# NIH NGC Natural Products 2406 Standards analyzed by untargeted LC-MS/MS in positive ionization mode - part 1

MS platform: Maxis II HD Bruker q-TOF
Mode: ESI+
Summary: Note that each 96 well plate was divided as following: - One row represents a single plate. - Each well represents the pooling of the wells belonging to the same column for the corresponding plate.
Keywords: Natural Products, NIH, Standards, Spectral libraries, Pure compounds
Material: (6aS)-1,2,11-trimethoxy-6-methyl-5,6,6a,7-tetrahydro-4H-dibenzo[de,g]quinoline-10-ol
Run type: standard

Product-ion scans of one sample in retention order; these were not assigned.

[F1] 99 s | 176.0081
**TALL [over 20%]** 95.0097; 104.0155; 86.0034; 96.0005; 109.9875
**MEDIUM [5 to 20%]** 116.0043; 76.9989; 94.9873; 91.0166; 146.0091; 125.0093
**SHORT [up to 5%]** 107.0021; 118.9883

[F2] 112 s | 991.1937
**TALL [over 20%]** 193.0491
**MEDIUM [5 to 20%]** 355.1021; 194.0530

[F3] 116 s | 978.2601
**TALL [over 20%]** 342.1698; 279.1003; 311.1272
**MEDIUM [5 to 20%]** 280.1063; 343.1744; 296.1041; 248.0840; 312.1294; 251.1066
**SHORT [up to 5%]** 264.0783; 265.0859; 236.0826; 297.1099

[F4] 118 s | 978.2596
**TALL [over 20%]** 342.1718; 279.1029; 311.1286; 280.1087
**MEDIUM [5 to 20%]** 343.1758; 296.1052; 248.0851; 312.1312; 251.1060
**SHORT [up to 5%]** 264.0781; 265.0834; 281.0832

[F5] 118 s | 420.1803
**TALL [over 20%]** 342.1718; 279.1033; 311.1294; 265.0861; 280.1097; 236.0836; 264.0794
**MEDIUM [5 to 20%]** 248.0837; 296.1051; 343.1755; 281.0811; 251.1081; 247.0770; 237.0899; 253.0870; 312.1327; 235.0759; 191.0868; 267.1023
**SHORT [up to 5%]** 249.0900; 219.0804; 266.0910; 281.1124; 297.1089; 238.0633; 263.0721

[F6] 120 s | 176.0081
**TALL [over 20%]** 95.0093; 104.0148; 86.0059
**MEDIUM [5 to 20%]** 116.0074; 146.0099; 86.9921; 96.0095; 118.0029; 136.9987; 102.9525; 77.0005; 125.0128; 108.0081
**SHORT [up to 5%]** 120.9619

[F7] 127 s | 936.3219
**TALL [over 20%]** 342.1690; 279.1017; 311.1262
**MEDIUM [5 to 20%]** 280.1093; 343.1734; 296.1032; 248.0848; 251.1082
**SHORT [up to 5%]** 264.0779; 312.1297; 249.0869; 247.0775; 265.0834

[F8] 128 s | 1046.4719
**TALL [over 20%]** 364.1500
**MEDIUM [5 to 20%]** 365.1526; 382.1608; 705.3239
**SHORT [up to 5%]** 799.0877; 643.3073; 227.1404; 800.1205

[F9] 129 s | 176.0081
**TALL [over 20%]** 95.0082; 104.0149; 86.9929; 116.0046; 86.0038; 146.0075; 107.0001; 96.0020
**MEDIUM [5 to 20%]** 94.8819; 94.9437; 109.9871; 147.0056; 86.9750; 108.9954
**SHORT [up to 5%]** 144.9538

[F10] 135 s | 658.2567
**TALL [over 20%]** 658.2642; 273.0769; 153.0186; 612.2548; 640.2535; 110.0712
**MEDIUM [5 to 20%]** 156.0759; 594.2523; 136.0495; 147.0439; 566.2408; 641.2620; 274.0796; 548.2437; 622.2520
**SHORT [up to 5%]** 576.2390; 304.0948; 613.2577; 623.2496; 171.0282; 520.2479; 567.2594; 595.2589; 244.0693; 232.0715; 154.0246; 502.2375; 526.1418

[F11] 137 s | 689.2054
**TALL [over 20%]** 303.0869; 153.0184
**MEDIUM [5 to 20%]** 177.0556; 304.0892; 171.0299; 154.0230; 151.0755
**SHORT [up to 5%]** 179.0312; 85.0275; 137.0588

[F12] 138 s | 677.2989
**TALL [over 20%]** 677.3056
**MEDIUM [5 to 20%]** 631.2994; 659.2943
**SHORT [up to 5%]** 632.3011; 339.1282; 660.2947; 175.1194; 323.1362; 309.1201; 613.2913; 297.1190; 284.1119; 585.3005; 237.0872; 95.0613; 340.1363; 586.2953; 201.0974; 257.1540; 587.3030; 578.2542; 407.1540; 375.1588; 347.1650
